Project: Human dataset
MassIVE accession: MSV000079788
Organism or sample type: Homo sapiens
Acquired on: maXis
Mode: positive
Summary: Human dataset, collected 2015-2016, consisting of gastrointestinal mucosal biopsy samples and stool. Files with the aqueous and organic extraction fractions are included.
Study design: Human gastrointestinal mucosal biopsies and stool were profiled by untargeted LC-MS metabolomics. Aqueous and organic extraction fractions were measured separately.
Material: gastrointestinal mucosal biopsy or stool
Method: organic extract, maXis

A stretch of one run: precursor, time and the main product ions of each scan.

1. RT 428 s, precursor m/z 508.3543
Other peaks (below 10%)	98.980 / 167.059 / 185.070 / 336.310 / 368.311
Main peaks (above 10% of base peak)	104.102 / 124.994 / 166.055 / 181.017 / 184.065 / 240.088 / 341.291 / 367.304 / 508.355

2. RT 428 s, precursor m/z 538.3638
Other peaks (below 10%)	185.068 / 341.290 / 355.308 / 457.335 / 520.356
Main peaks (above 10% of base peak)	104.102 / 184.064 / 538.364

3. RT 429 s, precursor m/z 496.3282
Other peaks (below 10%)	98.981 / 155.004 / 324.318 / 325.323 / 357.317 / 478.311 / 496.330
Main peaks (above 10% of base peak)	184.069 / 355.310 / 356.316

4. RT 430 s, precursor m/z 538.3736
Other peaks (below 10%)	153.087 / 247.935 / 258.105 / 304.082 / 356.312 / 475.204 / 478.323 / 520.364
Main peaks (above 10% of base peak)	104.103 / 184.069 / 185.072 / 355.319 / 538.376

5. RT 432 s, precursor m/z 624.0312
Other peaks (below 10%)	477.988
Main peaks (above 10% of base peak)	540.005 / 622.029

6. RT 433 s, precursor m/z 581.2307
Main peaks (above 10% of base peak)	140.063 / 147.113 / 179.102 / 184.068 / 213.061 / 217.154 / 219.172 / 260.158 / 301.144 / 341.297 / 346.168 / 393.077 / 393.325 / 439.333 / 440.328 / 466.222 / 525.169 / 581.232

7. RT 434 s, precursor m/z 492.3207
Other peaks (below 10%)	155.002 / 322.319 / 339.326 / 355.301 / 474.309
Main peaks (above 10% of base peak)	320.315 / 321.316 / 338.324 / 418.289 / 492.320

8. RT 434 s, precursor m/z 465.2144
Other peaks (below 10%)	155.000 / 161.086 / 184.066 / 202.997 / 253.042 / 295.304 / 309.107 / 313.312 / 353.093 / 392.271 / 410.166 / 448.289 / 463.280
Main peaks (above 10% of base peak)	294.300 / 312.309 / 409.154 / 465.214

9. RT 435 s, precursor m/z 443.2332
Other peaks (below 10%)	101.052 / 136.912 / 176.009 / 176.976 / 177.007 / 227.036 / 276.057
Main peaks (above 10% of base peak)	175.006 / 231.067 / 275.055 / 331.114 / 332.115 / 387.174

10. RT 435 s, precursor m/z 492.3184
Other peaks (below 10%)	184.061 / 339.327 / 418.283
Main peaks (above 10% of base peak)	155.001 / 320.313 / 321.317 / 338.324 / 474.311 / 492.318

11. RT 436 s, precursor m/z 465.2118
Other peaks (below 10%)	150.943 / 234.049 / 275.217 / 287.196 / 296.301 / 410.154 / 448.295 / 449.304 / 463.195
Main peaks (above 10% of base peak)	155.001 / 294.299 / 295.302 / 312.309 / 313.310 / 392.271 / 409.152 / 463.280 / 465.210

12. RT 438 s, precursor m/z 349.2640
Other peaks (below 10%)	109.064 / 121.097 / 131.082 / 133.060 / 134.099 / 135.077 / 149.087 / 173.124 / 179.070 / 193.154 / 233.149 / 293.200 / 303.976 / 347.256
Main peaks (above 10% of base peak)	123.078 / 179.137 / 180.142 / 349.262

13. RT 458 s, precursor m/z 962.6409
Other peaks (below 10%)	155.008 / 216.060 / 338.340 / 341.303 / 449.302 / 493.344 / 512.356
Main peaks (above 10% of base peak)	369.334 / 370.337 / 492.343 / 510.353 / 511.355

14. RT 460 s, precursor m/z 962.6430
Other peaks (below 10%)	216.062 / 338.341 / 339.344 / 341.304 / 449.299
Main peaks (above 10% of base peak)	369.335 / 370.337 / 492.342 / 510.353 / 511.356

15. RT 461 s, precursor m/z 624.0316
Other peaks (below 10%)	477.987 / 558.014
Main peaks (above 10% of base peak)	540.003 / 622.028

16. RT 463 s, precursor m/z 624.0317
Other peaks (below 10%)	477.986
Main peaks (above 10% of base peak)	540.004 / 622.028

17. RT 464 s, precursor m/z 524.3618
Other peaks (below 10%)	98.981 / 124.998 / 155.007 / 185.075 / 340.352 / 342.304 / 506.357
Main peaks (above 10% of base peak)	104.106 / 184.069 / 322.338 / 341.299 / 524.360

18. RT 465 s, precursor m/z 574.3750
Other peaks (below 10%)	53.971 / 250.897 / 313.197 / 353.376 / 370.331 / 370.942 / 406.899 / 491.236 / 572.028
Main peaks (above 10% of base peak)	104.104 / 146.977 / 168.954 / 184.068 / 369.332 / 477.212 / 515.301 / 516.305 / 574.380

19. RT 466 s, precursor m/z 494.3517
Other peaks (below 10%)	76.958 / 98.982 / 104.106 / 140.065 / 155.009 / 160.080 / 164.080 / 311.833 / 422.319 / 465.224 / 476.352 / 494.353
Main peaks (above 10% of base peak)	184.071 / 322.341 / 323.343 / 340.350 / 341.353 / 420.312

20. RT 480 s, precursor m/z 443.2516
Main peaks (above 10% of base peak)	109.099 / 132.956 / 142.028 / 150.977 / 165.092 / 167.101 / 175.145 / 176.991 / 184.073 / 194.102 / 273.965 / 300.196 / 341.183 / 358.247 / 370.200 / 385.167 / 428.379 / 443.251

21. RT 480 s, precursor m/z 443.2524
Other peaks (below 10%)	105.073 / 140.068 / 140.983 / 158.987 / 175.015 / 193.065 / 212.987 / 227.271 / 266.941 / 312.976
Main peaks (above 10% of base peak)	148.128 / 151.146 / 161.137 / 176.991 / 184.071 / 248.174 / 341.174 / 443.251

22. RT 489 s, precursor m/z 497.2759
Other peaks (below 10%)	46.945 / 123.080 / 123.113 / 133.087 / 170.886 / 177.126 / 205.158 / 293.068 / 313.202 / 322.924 / 324.343 / 341.364 / 457.266
Main peaks (above 10% of base peak)	184.071 / 322.346 / 323.347 / 441.215 / 497.277

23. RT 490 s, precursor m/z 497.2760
Main peaks (above 10% of base peak)	104.104 / 125.000 / 137.050 / 159.074 / 184.072 / 185.078 / 217.156 / 258.106 / 283.102 / 294.011 / 320.998 / 322.348 / 358.710 / 368.286 / 409.276 / 441.210 / 465.234 / 497.275

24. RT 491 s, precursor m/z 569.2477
Main peaks (above 10% of base peak)	104.103 / 133.022 / 184.071 / 225.125 / 242.084 / 253.123 / 272.133 / 281.186 / 309.184 / 337.250 / 365.248 / 366.249 / 367.248 / 383.343 / 384.361 / 421.309 / 439.288 / 569.245

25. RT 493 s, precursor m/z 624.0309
Other peaks (below 10%)	477.987
Main peaks (above 10% of base peak)	540.005 / 622.029

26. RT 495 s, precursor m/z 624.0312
Other peaks (below 10%)	477.987
Main peaks (above 10% of base peak)	540.004 / 622.029

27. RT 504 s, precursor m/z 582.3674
Other peaks (below 10%)	98.984 / 106.047 / 179.101 / 323.323 / 399.367 / 411.362 / 477.328 / 525.172
Main peaks (above 10% of base peak)	155.008 / 173.018 / 397.361 / 398.364 / 410.356

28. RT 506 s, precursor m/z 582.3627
Other peaks (below 10%)	98.981 / 399.363 / 477.320 / 525.168
Main peaks (above 10% of base peak)	155.006 / 173.016 / 397.357 / 398.361 / 410.352

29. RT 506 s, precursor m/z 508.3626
Other peaks (below 10%)	97.071 / 136.021 / 321.197 / 339.215 / 434.332 / 491.352
Main peaks (above 10% of base peak)	155.007 / 336.353 / 337.357 / 338.351 / 354.363 / 355.367 / 369.330 / 379.275 / 421.208 / 490.352 / 505.372 / 508.361

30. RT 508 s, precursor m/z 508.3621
Other peaks (below 10%)	239.946
Main peaks (above 10% of base peak)	155.006 / 163.143 / 221.117 / 296.180 / 321.207 / 336.353 / 337.357 / 339.204 / 342.302 / 354.365 / 355.371 / 369.329 / 434.329 / 490.357 / 491.339 / 506.336 / 508.359
